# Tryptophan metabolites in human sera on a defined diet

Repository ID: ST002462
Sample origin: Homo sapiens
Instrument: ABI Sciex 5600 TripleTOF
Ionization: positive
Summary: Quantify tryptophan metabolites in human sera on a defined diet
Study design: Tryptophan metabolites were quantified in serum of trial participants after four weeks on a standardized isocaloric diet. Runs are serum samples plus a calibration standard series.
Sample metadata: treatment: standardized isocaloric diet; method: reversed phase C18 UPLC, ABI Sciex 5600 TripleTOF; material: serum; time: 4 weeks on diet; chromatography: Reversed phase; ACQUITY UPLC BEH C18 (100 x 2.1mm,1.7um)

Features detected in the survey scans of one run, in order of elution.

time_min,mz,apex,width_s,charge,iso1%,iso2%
9.66,86.066,7.4e1,37,-,-,-
9.66,163.092,7.3e1,23,-,-,-
9.66,141.083,6.8e1,32,-,-,-
9.70,263.154,2.5e2,18,-,-,-
9.70,351.272,1.6e2,23,-,-,-
9.70,301.178,1.5e2,18,-,-,-
9.70,302.176,1.4e2,25,-,-,-
9.70,395.374,1.0e2,44,-,-,-
9.70,367.342,9.8e1,28,-,-,-
9.70,314.182,9.3e1,23,-,-,-
9.70,85.947,8.5e1,80,-,-,-
9.70,141.104,7.8e1,37,-,-,-
9.70,257.164,7.8e1,18,-,-,-
9.70,183.123,7.1e1,18,-,-,-
9.70,133.942,5.9e1,30,-,-,-
9.74,399.331,3.1e2,16,-,-,-
9.74,265.170,2.6e2,21,-,-,-
9.74,181.140,2.3e2,18,-,-,-
9.74,421.321,2.0e2,12,-,-,-
9.74,138.992,1.8e2,21,-,-,-
9.74,327.114,1.7e2,39,-,-,-
9.74,330.301,1.5e2,14,-,-,-
9.74,181.104,1.4e2,18,-,-,-
9.74,191.127,1.2e2,14,-,-,-
9.74,101.950,1.0e2,21,-,-,-
9.74,186.167,9.5e1,14,-,-,-
9.74,99.957,7.9e1,30,-,-,-
9.74,110.018,7.8e1,23,-,-,-
9.78,308.256,8.1e2,16,-,-,-
9.78,117.945,6.3e2,85,-,-,-
9.78,145.943,4.5e2,37,-,-,-
9.78,269.166,3.6e2,16,-,-,-
9.78,207.159,2.7e2,23,-,-,-
9.78,371.356,2.6e2,14,-,-,-
9.78,213.132,2.2e2,41,-,-,-
9.78,223.156,1.9e2,48,-,-,-
9.78,239.115,1.9e2,57,-,-,-
9.78,253.207,1.1e2,37,-,-,-
9.78,351.344,1.1e2,62,-,-,-
9.78,199.115,1.0e2,28,-,-,-
9.78,171.098,8.3e1,28,-,-,-
9.78,166.102,8.1e1,28,-,-,-
9.78,183.095,7.0e1,30,-,-,-
9.78,155.018,6.9e1,32,-,-,-
9.85,357.261,5.7e2,11,-,-,-
9.85,389.295,3.5e2,18,-,-,-
9.85,167.122,1.2e2,55,-,-,-
9.85,349.222,1.1e2,37,-,-,-
9.85,131.979,7.9e1,78,-,-,-
9.85,100.083,7.9e1,172,-,-,-
9.93,161.147,7.7e2,14,-,-,-
9.93,95.093,5.7e2,14,-,-,-
9.93,130.098,6.4e1,28,-,-,-
10.01,172.150,7.9e2,9,-,-,-
10.01,155.122,6.2e2,9,-,-,-
10.01,153.106,5.6e2,9,-,-,-
10.01,331.248,4.2e2,39,-,-,-
10.01,135.093,4.0e2,11,-,-,-
10.01,139.124,3.4e2,30,-,-,-
10.01,191.089,3.3e2,14,-,-,-
10.01,413.226,3.2e2,14,-,-,-
10.01,107.094,2.8e2,9,-,-,-
10.01,211.156,1.2e2,28,-,-,-
10.01,79.059,6.9e1,11,-,-,-
10.04,135.128,7.2e2,11,-,-,-
10.04,315.216,4.8e2,18,-,-,-
10.04,355.215,4.7e2,28,-,-,-
10.04,205.107,2.7e2,74,-,-,-
10.04,251.152,2.7e2,28,-,-,-
10.04,84.966,2.4e2,51,-,-,-
10.04,209.101,2.0e2,21,-,-,-
10.04,123.092,2.0e2,51,-,-,-
10.04,163.128,1.8e2,39,-,-,-
10.04,150.142,1.4e2,48,-,-,-
10.04,187.078,1.4e2,41,-,-,-
10.04,161.028,1.3e2,28,-,-,-
10.04,278.252,1.3e2,18,-,-,-
10.04,310.200,1.2e2,23,-,-,-
10.04,233.140,1.1e2,14,-,-,-
10.04,239.189,1.0e2,16,-,-,-
10.04,275.194,9.3e1,11,-,-,-
10.04,225.281,7.5e1,48,-,-,-
10.04,111.053,7.0e1,25,-,-,-
10.08,97.962,1.4e2,30,-,-,-
10.08,307.188,1.4e2,55,-,-,-
10.08,413.260,1.3e2,18,-,-,-
10.12,329.232,2.9e2,18,-,-,-
10.12,401.264,2.6e2,23,-,-,-
10.12,477.361,1.6e2,16,-,-,-
10.12,158.170,1.4e2,7,-,-,-
10.12,274.123,1.4e2,28,-,-,-
10.16,393.319,6.2e2,16,-,-,-
10.16,355.250,4.7e2,14,-,-,-
10.16,353.321,3.1e2,25,-,-,-
10.16,69.049,2.1e2,78,-,-,-
10.16,110.069,8.8e1,80,-,-,-
10.16,163.091,8.0e1,18,-,-,-
10.16,373.144,7.1e1,18,-,-,-
10.16,99.957,6.7e1,18,-,-,-
10.16,235.123,6.7e1,21,-,-,-
10.20,179.125,2.7e2,18,-,-,-
10.20,169.102,1.8e2,30,-,-,-
10.20,281.170,9.8e1,16,-,-,-
10.20,137.109,9.1e1,37,-,-,-
10.24,267.152,3.6e2,30,-,-,-
10.24,353.289,3.6e2,18,-,-,-
10.24,371.145,2.4e2,149,-,-,-
10.24,310.273,2.1e2,46,-,-,-
10.24,292.261,1.3e2,25,-,-,-
10.24,277.172,1.1e2,23,-,-,-
10.24,351.217,1.0e2,18,-,-,-
10.24,270.309,1.0e2,64,-,-,-
10.24,258.915,8.5e1,37,-,-,-
10.24,355.112,8.4e1,30,-,-,-
10.24,465.501,8.2e1,18,-,-,-
10.24,182.981,6.9e1,18,-,-,-
10.24,132.015,6.6e1,60,-,-,-
10.24,109.075,6.1e1,28,-,-,-
10.27,295.183,5.6e2,23,-,-,-
10.27,366.268,4.7e2,23,-,-,-
10.27,352.353,4.0e2,48,1,32,-
10.27,118.096,3.9e2,51,-,-,-
10.27,124.098,3.6e2,30,-,-,-
10.27,220.204,3.2e2,30,-,-,-
10.27,156.982,2.2e2,32,-,-,-
10.27,392.333,2.1e2,41,-,-,-
10.27,291.191,1.8e2,53,-,-,-
10.27,293.168,1.5e2,16,-,-,-
10.27,387.280,1.4e2,14,-,-,-
10.27,93.077,1.4e2,80,-,-,-
10.31,229.168,8.5e2,12,-,-,-
10.31,273.200,8.1e2,14,-,-,-
10.31,122.107,6.4e2,55,-,-,-
10.31,334.274,5.2e2,16,-,-,-
10.31,335.164,4.7e2,44,1,26,-
10.31,151.089,4.0e2,14,-,-,-
10.31,414.354,3.8e2,14,-,-,-
10.31,55.011,2.7e2,62,-,-,-
10.31,276.263,2.5e2,18,-,-,-
10.31,84.003,1.8e2,74,-,-,-
10.31,231.203,1.7e2,21,-,-,-
10.31,293.206,9.3e1,25,-,-,-
10.31,311.181,9.2e1,16,-,-,-
10.31,103.964,8.8e1,28,-,-,-
10.35,248.189,6.0e2,9,-,-,-
10.35,186.975,4.8e2,21,-,-,-
10.35,143.972,3.0e2,83,-,-,-
10.35,382.263,3.0e2,16,-,-,-
10.39,129.066,5.1e2,14,-,-,-
10.39,80.055,4.2e2,18,-,-,-
10.39,383.249,3.1e2,21,-,-,-
10.39,207.158,2.8e2,25,-,-,-
10.39,252.163,2.3e2,28,-,-,-
10.39,133.114,1.5e2,18,-,-,-
10.39,119.097,1.2e2,25,-,-,-
10.39,85.001,1.0e2,57,-,-,-
10.39,141.104,8.5e1,30,-,-,-
10.39,234.004,8.3e1,18,-,-,-
10.39,111.089,6.8e1,25,-,-,-
10.43,95.092,5.6e2,14,-,-,-
10.43,353.234,4.1e2,9,-,-,-
10.43,195.158,3.0e2,14,-,-,-
10.47,209.176,2.8e2,18,-,-,-
10.47,173.149,2.5e2,21,-,-,-
10.47,81.076,1.6e2,23,-,-,-
10.47,181.141,8.1e1,21,-,-,-
10.50,125.108,8.1e2,11,-,-,-
10.50,235.193,7.8e2,18,-,-,-
10.50,113.972,6.9e2,11,-,-,-
10.50,79.027,6.8e2,11,-,-,-
10.50,122.974,5.6e2,11,-,-,-
10.50,370.398,5.6e2,41,-,-,-
10.50,97.975,5.4e2,11,-,-,-
10.50,117.970,4.7e2,11,-,-,-
10.50,108.089,4.5e2,30,-,-,-
10.50,90.514,3.4e2,11,-,-,-
10.50,61.011,3.4e2,14,-,-,-
10.50,210.133,3.1e2,16,-,-,-
10.50,169.139,2.8e2,16,-,-,-
10.50,94.072,2.8e2,32,-,-,-
10.50,84.051,2.3e2,37,-,-,-
10.50,105.078,2.2e2,16,-,-,-
10.50,235.157,2.2e2,23,-,-,-
10.50,91.513,2.1e2,14,-,-,-
10.58,157.100,7.5e1,30,-,-,-
10.62,435.336,7.2e2,16,-,-,-
10.62,123.127,1.3e2,9,-,-,-
10.62,123.110,9.8e1,9,-,-,-
10.62,188.074,8.8e1,14,-,-,-
10.66,279.189,6.8e2,21,-,-,-
10.66,321.204,6.4e2,16,-,-,-
10.66,434.351,6.3e2,9,-,-,-
10.66,295.184,4.3e2,18,-,-,-
10.66,255.187,2.8e2,14,-,-,-
10.66,277.249,2.4e2,32,-,-,-
10.66,273.200,1.9e2,16,-,-,-
10.66,441.306,1.8e2,16,-,-,-
10.66,239.114,1.3e2,16,-,-,-
10.66,372.147,9.5e1,21,-,-,-
10.70,301.234,6.5e2,9,-,-,-
